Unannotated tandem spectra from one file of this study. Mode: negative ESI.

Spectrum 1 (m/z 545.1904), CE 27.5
Mass | int
--- | ---
96.9587 | 100

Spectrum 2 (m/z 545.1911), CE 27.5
Mass | int
--- | ---
96.9587 | 100
326.1161 | 7
385.1295 | 9

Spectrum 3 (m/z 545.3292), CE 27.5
Mass | int
--- | ---
83.0487 | 9
101.0594 | 2
127.0194 | 6
145.0490 | 2
329.2851 | 27
330.2880 | 2
373.2749 | 8
399.2715 | 23
483.2905 | 9
545.3300 | 100

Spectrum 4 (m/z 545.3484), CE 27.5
Mass | int
--- | ---
59.0124 | 100

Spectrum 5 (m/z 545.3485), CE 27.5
Mass | int
--- | ---
59.0124 | 100

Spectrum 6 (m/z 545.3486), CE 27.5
Mass | int
--- | ---
59.0124 | 100

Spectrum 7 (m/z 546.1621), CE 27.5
Mass | int
--- | ---
59.0125 | 5
61.9870 | 100

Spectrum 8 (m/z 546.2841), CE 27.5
Mass | int
--- | ---
78.9576 | 39
96.9682 | 5
152.9947 | 100
459.2520 | 21
546.2836 | 5

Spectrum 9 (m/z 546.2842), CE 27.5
Mass | int
--- | ---
78.9576 | 40
96.9681 | 5
152.9947 | 100
459.2521 | 19

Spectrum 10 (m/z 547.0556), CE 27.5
Mass | int
--- | ---
96.9587 | 21
109.0281 | 80
153.0183 | 63
269.0457 | 10
270.0533 | 9
298.0483 | 27
313.0720 | 81
393.0293 | 22
467.0984 | 100
547.0555 | 23

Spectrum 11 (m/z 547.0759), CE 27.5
Mass | int
--- | ---
96.9587 | 100

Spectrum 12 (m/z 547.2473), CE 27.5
Mass | int
--- | ---
59.0124 | 34
61.9870 | 31
133.0284 | 77
160.0156 | 35
161.0239 | 24
175.0396 | 100
245.1183 | 29
455.2791 | 31
473.2889 | 67
511.2092 | 21

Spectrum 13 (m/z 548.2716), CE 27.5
Mass | int
--- | ---
61.9869 | 100

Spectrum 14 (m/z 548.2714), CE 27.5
Mass | int
--- | ---
61.9869 | 100

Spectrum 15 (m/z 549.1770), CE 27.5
Mass | int
--- | ---
125.0231 | 14
149.0233 | 4
151.0028 | 9
215.0345 | 4
273.0408 | 27
301.0355 | 100
549.1765 | 10

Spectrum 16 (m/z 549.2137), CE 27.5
Mass | int
--- | ---
109.0282 | 13
125.0232 | 24
137.0232 | 18
139.0391 | 15
165.0181 | 11
219.0667 | 11
221.0441 | 10
369.1703 | 10
513.2702 | 20
549.2102 | 100

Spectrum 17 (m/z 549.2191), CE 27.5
Mass | int
--- | ---
59.0124 | 62
71.0125 | 10
85.0282 | 12
93.0332 | 23
101.0230 | 6
113.0231 | 5
173.0446 | 100
191.0554 | 94
289.1657 | 7
331.1768 | 7

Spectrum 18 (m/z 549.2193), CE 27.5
Mass | int
--- | ---
59.0124 | 52
71.0124 | 7
85.0281 | 11
93.0332 | 5
101.0229 | 6
173.0446 | 19
191.0553 | 100
289.1657 | 5
505.2659 | 8
549.2197 | 7

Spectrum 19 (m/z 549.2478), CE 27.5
Mass | int
--- | ---
59.0126 | 11
71.0123 | 8
85.0525 | 7
101.0237 | 8
109.0284 | 7
382.0894 | 9
467.1466 | 9
513.2719 | 44
529.3474 | 8
549.2497 | 100

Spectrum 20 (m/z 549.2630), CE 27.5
Mass | int
--- | ---
59.0123 | 6
78.9578 | 11
152.9951 | 24
245.1181 | 32
267.1601 | 20
311.0373 | 19
333.1504 | 10
354.0941 | 18
477.1743 | 100
478.1775 | 11

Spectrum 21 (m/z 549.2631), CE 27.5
Mass | int
--- | ---
61.9869 | 12
78.9577 | 17
123.0798 | 9
152.9948 | 10
214.1827 | 7
311.0393 | 21
354.0933 | 25
477.1752 | 100
478.1728 | 10
513.2853 | 58

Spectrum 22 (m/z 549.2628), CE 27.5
Mass | int
--- | ---
57.8929 | 79
59.0125 | 100
250.7482 | 73
295.1853 | 78
339.1372 | 79
356.7218 | 75
417.7677 | 85
470.0283 | 87
480.3677 | 78

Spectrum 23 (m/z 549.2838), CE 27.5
Mass | int
--- | ---
55.9459 | 13
59.0124 | 100
61.9869 | 36
91.0390 | 43
107.0497 | 18
249.9662 | 19
277.2194 | 51
279.2706 | 30
397.2919 | 21
415.3063 | 27

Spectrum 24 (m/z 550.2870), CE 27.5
Mass | int
--- | ---
61.9869 | 100
252.2046 | 4

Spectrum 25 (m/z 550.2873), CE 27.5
Mass | int
--- | ---
61.9869 | 100

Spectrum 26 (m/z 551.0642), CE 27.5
Mass | int
--- | ---
187.0393 | 8
211.9013 | 16
215.0343 | 6
226.9251 | 8
243.0296 | 12
269.0265 | 54
287.0193 | 38
313.0166 | 41
461.0688 | 9
551.0645 | 100

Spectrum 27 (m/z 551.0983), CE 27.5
Mass | int
--- | ---
96.9587 | 7
125.0231 | 54
153.0004 | 14
175.0028 | 8
180.9956 | 44
207.0119 | 6
208.9908 | 100
231.0116 | 6
317.0125 | 23
335.0236 | 24

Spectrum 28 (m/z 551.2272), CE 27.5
Mass | int
--- | ---
59.0124 | 58
61.9870 | 37
71.0127 | 20
78.9576 | 100
96.9587 | 31
113.0232 | 15
145.0289 | 20
152.9948 | 21
171.0054 | 22
382.7148 | 13

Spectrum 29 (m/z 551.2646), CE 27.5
Mass | int
--- | ---
59.0124 | 100
491.2439 | 6

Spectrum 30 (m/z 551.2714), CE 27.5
Mass | int
--- | ---
59.0124 | 68
71.0124 | 6
85.0280 | 4
101.0230 | 8
329.0665 | 6
489.2708 | 4
507.2809 | 100
508.2838 | 5

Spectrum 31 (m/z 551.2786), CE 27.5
Mass | int
--- | ---
61.9869 | 95
96.9587 | 67
137.0222 | 30
151.0021 | 43
182.8694 | 35
292.0579 | 34
439.2843 | 44
467.2834 | 52
504.0408 | 37
551.2800 | 100

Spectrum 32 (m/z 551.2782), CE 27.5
Mass | int
--- | ---
59.0125 | 27
61.9869 | 100
96.9587 | 69
109.0284 | 21
133.0281 | 55
160.0509 | 22
319.0305 | 23
439.2832 | 25
467.2807 | 54
551.2800 | 98

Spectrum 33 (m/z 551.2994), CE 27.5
Mass | int
--- | ---
59.0124 | 41
61.9869 | 53
125.9165 | 19
186.0433 | 23
245.1180 | 87
255.9091 | 30
279.2323 | 100
342.0334 | 22
551.2982 | 52

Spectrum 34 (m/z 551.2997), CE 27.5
Mass | int
--- | ---
59.0122 | 37
78.9577 | 100
94.9237 | 77
134.8591 | 43
152.9946 | 83
210.9418 | 58
227.1689 | 42
279.2329 | 75
347.3447 | 40
469.2811 | 64

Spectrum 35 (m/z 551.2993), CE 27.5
Mass | int
--- | ---
59.0124 | 42
61.9869 | 20
140.9495 | 13
154.9216 | 12
190.7882 | 16
217.1224 | 23
245.1181 | 100
262.0163 | 13
531.2264 | 15

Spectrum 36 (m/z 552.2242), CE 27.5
Mass | int
--- | ---
61.9869 | 100

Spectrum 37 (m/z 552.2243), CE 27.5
Mass | int
--- | ---
61.9869 | 100
244.1102 | 7

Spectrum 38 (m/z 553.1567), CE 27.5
Mass | int
--- | ---
72.9916 | 30
108.0203 | 57
109.0283 | 12
119.0489 | 10
123.0438 | 100
151.0389 | 8
177.0547 | 37
243.1023 | 10
301.1082 | 27
553.1565 | 99

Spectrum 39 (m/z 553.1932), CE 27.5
Mass | int
--- | ---
85.0280 | 10
96.9587 | 8
136.0154 | 21
149.0233 | 11
150.0311 | 16
151.0390 | 28
164.0469 | 10
165.0547 | 16
178.0263 | 22
193.0499 | 100

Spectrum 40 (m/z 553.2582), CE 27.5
Mass | int
--- | ---
59.0125 | 30
61.9869 | 59
90.1196 | 21
125.1461 | 22
163.0374 | 23
219.0536 | 24
396.1166 | 24
504.8354 | 25
517.2831 | 42
553.2612 | 100

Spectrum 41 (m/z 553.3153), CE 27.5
Mass | int
--- | ---
59.0124 | 24
61.9870 | 100
79.0316 | 8
94.1077 | 9
100.8739 | 8
213.8983 | 24
217.1236 | 12
352.4295 | 11
491.2401 | 12

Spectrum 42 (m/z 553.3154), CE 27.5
Mass | int
--- | ---
59.0125 | 19
61.9869 | 100
76.9546 | 10
147.0456 | 10
245.1193 | 14
303.0288 | 10
391.8732 | 11
427.9083 | 13

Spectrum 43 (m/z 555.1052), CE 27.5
Mass | int
--- | ---
125.0082 | 9
126.9875 | 58
144.9982 | 8
168.9984 | 100
230.9995 | 26
243.0361 | 5
273.0104 | 21
303.0211 | 13
333.0316 | 5
451.0950 | 5

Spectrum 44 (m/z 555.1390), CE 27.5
Mass | int
--- | ---
96.9587 | 100

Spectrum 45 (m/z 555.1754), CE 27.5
Mass | int
--- | ---
96.9587 | 100

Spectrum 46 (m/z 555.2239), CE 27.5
Mass | int
--- | ---
96.9587 | 13
109.0280 | 15
125.0231 | 72
135.0440 | 13
137.0231 | 14
139.0389 | 13
166.0260 | 20
177.0182 | 17
387.1820 | 19
555.2243 | 100

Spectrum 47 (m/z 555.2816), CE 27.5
Mass | int
--- | ---
96.9585 | 5
109.0282 | 34
153.0182 | 52
247.2067 | 5
309.2072 | 5
327.2168 | 13
345.2285 | 22
463.2333 | 9
481.2422 | 8
555.2815 | 100

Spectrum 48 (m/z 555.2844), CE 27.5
Mass | int
--- | ---
71.0124 | 5
78.9845 | 5
79.9559 | 7
80.9637 | 52
94.9794 | 14
148.9903 | 5
152.9852 | 7
164.9854 | 10
225.0071 | 18
555.2847 | 100

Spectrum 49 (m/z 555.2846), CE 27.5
Mass | int
--- | ---
71.0123 | 5
79.9559 | 7
80.9637 | 52
94.9793 | 13
134.9745 | 5
148.9902 | 5
152.9851 | 5
164.9853 | 11
225.0069 | 14
555.2846 | 100

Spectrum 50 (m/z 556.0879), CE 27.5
Mass | int
--- | ---
96.9587 | 24
128.0341 | 20
143.0450 | 31
149.0234 | 10
177.0186 | 15
205.0137 | 34
239.0018 | 100
272.0889 | 31
306.0768 | 11
512.0986 | 26

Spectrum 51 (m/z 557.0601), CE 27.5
Mass | int
--- | ---
73.0281 | 4
99.9244 | 6
116.9272 | 100
117.0179 | 10
383.1347 | 5

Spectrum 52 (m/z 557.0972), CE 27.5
Mass | int
--- | ---
79.9559 | 5
96.9587 | 100
359.1506 | 5
557.0973 | 38

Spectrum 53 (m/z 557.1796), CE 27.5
Mass | int
--- | ---
59.0123 | 19
61.9868 | 18
72.9916 | 12
96.9587 | 60
147.0442 | 41
165.0547 | 100
173.0451 | 19
179.0711 | 14
329.1411 | 13
494.1016 | 21

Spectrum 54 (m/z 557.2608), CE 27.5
Mass | int
--- | ---
57.0332 | 100
59.0124 | 74
71.0124 | 13
89.0229 | 12
96.9586 | 9
99.0438 | 96
101.0230 | 29
113.0232 | 9
119.0337 | 7
125.0232 | 44

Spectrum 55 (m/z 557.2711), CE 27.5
Mass | int
--- | ---
119.0487 | 5
121.0283 | 6
329.2850 | 100
330.2877 | 4
373.2746 | 92
374.2776 | 5

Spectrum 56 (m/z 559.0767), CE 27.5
Mass | int
--- | ---
96.9587 | 100
121.0282 | 5
149.0233 | 6
150.0313 | 15
151.0347 | 6
165.0547 | 15
166.0582 | 7
362.1693 | 8
510.2211 | 18
511.2246 | 11

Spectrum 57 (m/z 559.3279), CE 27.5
Mass | int
--- | ---
59.0124 | 100

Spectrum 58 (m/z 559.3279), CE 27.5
Mass | int
--- | ---
59.0124 | 100

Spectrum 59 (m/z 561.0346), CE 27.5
Mass | int
--- | ---
96.9587 | 100

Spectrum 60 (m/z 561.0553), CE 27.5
Mass | int
--- | ---
96.9587 | 100

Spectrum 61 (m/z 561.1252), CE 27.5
Mass | int
--- | ---
72.9917 | 20
93.0332 | 5
107.0489 | 7
133.0284 | 4
149.0597 | 5
165.0547 | 47
179.0341 | 14
193.0500 | 9
255.0510 | 100

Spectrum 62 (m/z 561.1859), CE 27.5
Mass | int
--- | ---
96.9587 | 100

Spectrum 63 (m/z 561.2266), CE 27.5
Mass | int
--- | ---
59.0124 | 49
61.9869 | 7
231.1026 | 4
259.0970 | 6
260.1055 | 100
261.1126 | 9
265.1441 | 4
501.3230 | 8

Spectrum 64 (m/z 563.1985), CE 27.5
Mass | int
--- | ---
59.0124 | 98
71.0124 | 33
89.0229 | 65
96.9586 | 7
101.0230 | 22
113.0231 | 19
119.0337 | 28
143.0340 | 7
161.0446 | 14
179.0553 | 100

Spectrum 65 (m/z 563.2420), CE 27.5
Mass | int
--- | ---
59.0125 | 20
61.9870 | 26
215.1084 | 13
229.8237 | 5
233.1178 | 100
233.1385 | 6
245.1192 | 29
251.1308 | 7
267.2339 | 26
394.2752 | 6

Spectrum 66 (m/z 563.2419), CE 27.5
Mass | int
--- | ---
59.0122 | 100
61.9869 | 93
67.9166 | 26
96.9588 | 29
170.0938 | 32
247.8796 | 36
254.9775 | 29
267.2319 | 69
267.3158 | 35

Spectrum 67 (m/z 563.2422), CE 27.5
Mass | int
--- | ---
61.9870 | 7
107.0489 | 98
135.0441 | 10
149.0597 | 26
177.0549 | 19
179.0341 | 54
219.0658 | 17
233.1182 | 19
261.1131 | 11
527.2654 | 100

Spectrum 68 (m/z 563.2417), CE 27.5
Mass | int
--- | ---
99.0074 | 6
117.0333 | 15
119.0489 | 55
145.0283 | 62
163.0390 | 46
363.2185 | 8
381.2286 | 9
497.2548 | 9
509.2545 | 100
527.2654 | 25

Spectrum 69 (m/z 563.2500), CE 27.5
Mass | int
--- | ---
59.0124 | 6
115.0388 | 7
117.0332 | 23
119.0490 | 21
145.0284 | 100
161.0593 | 4
163.0391 | 30
205.0492 | 6
563.2496 | 32

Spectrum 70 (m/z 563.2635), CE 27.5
Mass | int
--- | ---
59.0124 | 19
61.9869 | 11
96.9586 | 19
119.0491 | 14
145.0288 | 28
145.0607 | 15
167.1064 | 11
253.0924 | 26
267.1966 | 100
563.2597 | 25

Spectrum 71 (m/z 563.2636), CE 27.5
Mass | int
--- | ---
59.0124 | 11
61.9869 | 13
96.9586 | 25
117.0333 | 25
119.0491 | 15
145.0284 | 100
161.0599 | 7
163.0391 | 31
205.0500 | 9
291.1961 | 9

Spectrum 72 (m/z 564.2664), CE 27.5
Mass | int
--- | ---
61.9869 | 100

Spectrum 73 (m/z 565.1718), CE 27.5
Mass | int
--- | ---
125.0231 | 16
149.0230 | 4
151.0025 | 9
273.0407 | 29
301.0355 | 100
565.1727 | 9

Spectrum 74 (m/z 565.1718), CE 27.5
Mass | int
--- | ---
137.0232 | 15
150.0312 | 19
151.0390 | 8
162.0312 | 25
165.0546 | 14
179.0340 | 5
180.0419 | 59
195.0656 | 100
356.0903 | 22
371.1138 | 34

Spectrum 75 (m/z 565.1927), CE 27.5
Mass | int
--- | ---
59.0124 | 100
165.0547 | 22
254.0581 | 5
313.1087 | 12
343.1189 | 53

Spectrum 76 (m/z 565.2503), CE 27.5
Mass | int
--- | ---
57.0332 | 57
59.0124 | 92
71.0124 | 30
85.0280 | 10
89.0230 | 18
99.0437 | 67
101.0230 | 32
113.0230 | 12
125.0231 | 39
421.2082 | 100

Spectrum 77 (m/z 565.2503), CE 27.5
Mass | int
--- | ---
57.0332 | 60
59.0124 | 82
71.0124 | 28
89.0230 | 18
99.0437 | 66
101.0230 | 35
125.0231 | 38
421.2082 | 100
463.2193 | 12
565.2496 | 11

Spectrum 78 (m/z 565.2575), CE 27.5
Mass | int
--- | ---
59.0126 | 21
61.9869 | 100
209.9049 | 15
224.9286 | 13
233.1201 | 18
245.1195 | 48
283.1551 | 74
408.9462 | 12
529.2791 | 54
552.2474 | 15

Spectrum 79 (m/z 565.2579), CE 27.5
Mass | int
--- | ---
61.9870 | 86
96.9588 | 53
179.0331 | 30
217.1227 | 69
245.1188 | 56
247.1351 | 36
261.1163 | 40
283.1565 | 48
483.3119 | 30
529.2798 | 100

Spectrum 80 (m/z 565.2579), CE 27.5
Mass | int
--- | ---
61.9868 | 83
72.0327 | 20
112.9019 | 26
134.9376 | 23
233.1183 | 42
261.1136 | 90
382.7221 | 26
487.5598 | 30
505.2245 | 100
512.0948 | 35

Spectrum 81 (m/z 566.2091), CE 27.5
Mass | int
--- | ---
59.0124 | 100
61.9869 | 55
71.0124 | 27
73.0280 | 30
101.0230 | 35
115.0387 | 48
193.1592 | 22
237.1493 | 26
399.2025 | 46
459.2238 | 41

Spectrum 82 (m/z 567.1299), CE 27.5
Mass | int
--- | ---
173.0598 | 6
181.0650 | 34
183.0441 | 5
225.0553 | 100
251.0350 | 8
391.0824 | 10
401.1032 | 48
567.1298 | 65

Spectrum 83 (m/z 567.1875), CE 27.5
Mass | int
--- | ---
59.0124 | 26
229.0503 | 27
257.0455 | 40
259.0610 | 6
271.0614 | 13
272.0690 | 26
304.0589 | 25
330.0746 | 8
345.0981 | 41
567.1872 | 100

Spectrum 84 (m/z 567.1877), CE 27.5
Mass | int
--- | ---
136.0154 | 9
150.0312 | 15
151.0390 | 19
162.0312 | 25
165.0547 | 11
177.0550 | 7
179.0341 | 7
180.0420 | 61
195.0656 | 100
373.1296 | 26

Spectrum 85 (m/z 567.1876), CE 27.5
Mass | int
--- | ---
59.0124 | 15
135.0440 | 21
136.0154 | 12
150.0311 | 23
151.0390 | 19
162.0311 | 21
165.0547 | 27
180.0419 | 58
195.0655 | 100
373.1293 | 39

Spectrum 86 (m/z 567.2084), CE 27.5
Mass | int
--- | ---
59.0124 | 9
122.0361 | 6
167.0704 | 100
211.9014 | 9
226.9249 | 6
345.1347 | 14

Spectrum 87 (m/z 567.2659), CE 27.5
Mass | int
--- | ---
57.0331 | 68
59.0124 | 100
71.0124 | 30
85.0281 | 18
99.0437 | 73
101.0230 | 47
125.0230 | 42
291.1814 | 55
423.2239 | 100
567.2613 | 18

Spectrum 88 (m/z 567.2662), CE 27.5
Mass | int
--- | ---
57.0331 | 60
59.0124 | 81
71.0124 | 25
89.0229 | 14
99.0437 | 62
101.0230 | 36
125.0231 | 34
291.1815 | 16
423.2238 | 100
465.2347 | 12

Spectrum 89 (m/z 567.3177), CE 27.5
Mass | int
--- | ---
59.0124 | 11
71.0124 | 4
73.0280 | 2
83.0124 | 2
85.0282 | 4
101.0230 | 5
145.0283 | 4
219.1385 | 3
361.2753 | 18
567.3176 | 100

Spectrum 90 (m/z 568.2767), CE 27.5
Mass | int
--- | ---
61.9869 | 100

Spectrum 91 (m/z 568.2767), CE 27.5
Mass | int
--- | ---
61.9869 | 100

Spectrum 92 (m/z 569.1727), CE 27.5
Mass | int
--- | ---
59.0124 | 100
85.0281 | 44
95.0123 | 21
113.0230 | 17
127.0388 | 32
139.0025 | 22
155.0341 | 16
199.0241 | 51
345.0828 | 18
387.0939 | 18

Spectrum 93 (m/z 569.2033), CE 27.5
Mass | int
--- | ---
150.0312 | 14
162.0312 | 22
163.0392 | 5
165.0547 | 12
177.0549 | 8
180.0420 | 59
191.0708 | 5
194.0578 | 7
195.0656 | 100
345.1346 | 23

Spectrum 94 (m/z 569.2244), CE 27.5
Mass | int
--- | ---
57.0332 | 26
59.0125 | 15
71.0124 | 17
85.0281 | 14
101.0230 | 21
113.0231 | 11
263.1288 | 14
425.1822 | 100
467.1926 | 47
507.2237 | 13

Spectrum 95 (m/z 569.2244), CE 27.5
Mass | int
--- | ---
57.0332 | 21
59.0124 | 10
71.0124 | 15
85.0281 | 15
101.0229 | 14
113.0232 | 9
263.1293 | 11
407.1722 | 13
425.1821 | 100
467.1925 | 35

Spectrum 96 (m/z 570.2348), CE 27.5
Mass | int
--- | ---
61.9869 | 100

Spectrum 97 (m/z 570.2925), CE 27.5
Mass | int
--- | ---
61.9869 | 100

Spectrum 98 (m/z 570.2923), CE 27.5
Mass | int
--- | ---
61.9869 | 100

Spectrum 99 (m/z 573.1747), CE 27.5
Mass | int
--- | ---
122.0360 | 15
146.0365 | 21
179.0701 | 43
183.9452 | 10
195.0654 | 21
207.0663 | 16
375.1453 | 64
492.5184 | 10
523.1890 | 15
573.1729 | 100

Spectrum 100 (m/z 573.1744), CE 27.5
Mass | int
--- | ---
96.9588 | 35
125.0231 | 100
137.0232 | 64
165.0182 | 73
167.0337 | 41
179.0704 | 30
183.0291 | 35
211.0245 | 95
305.0674 | 69
529.1001 | 79

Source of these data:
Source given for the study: Ginkgo biloba
Mass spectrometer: Q Exactive
Title: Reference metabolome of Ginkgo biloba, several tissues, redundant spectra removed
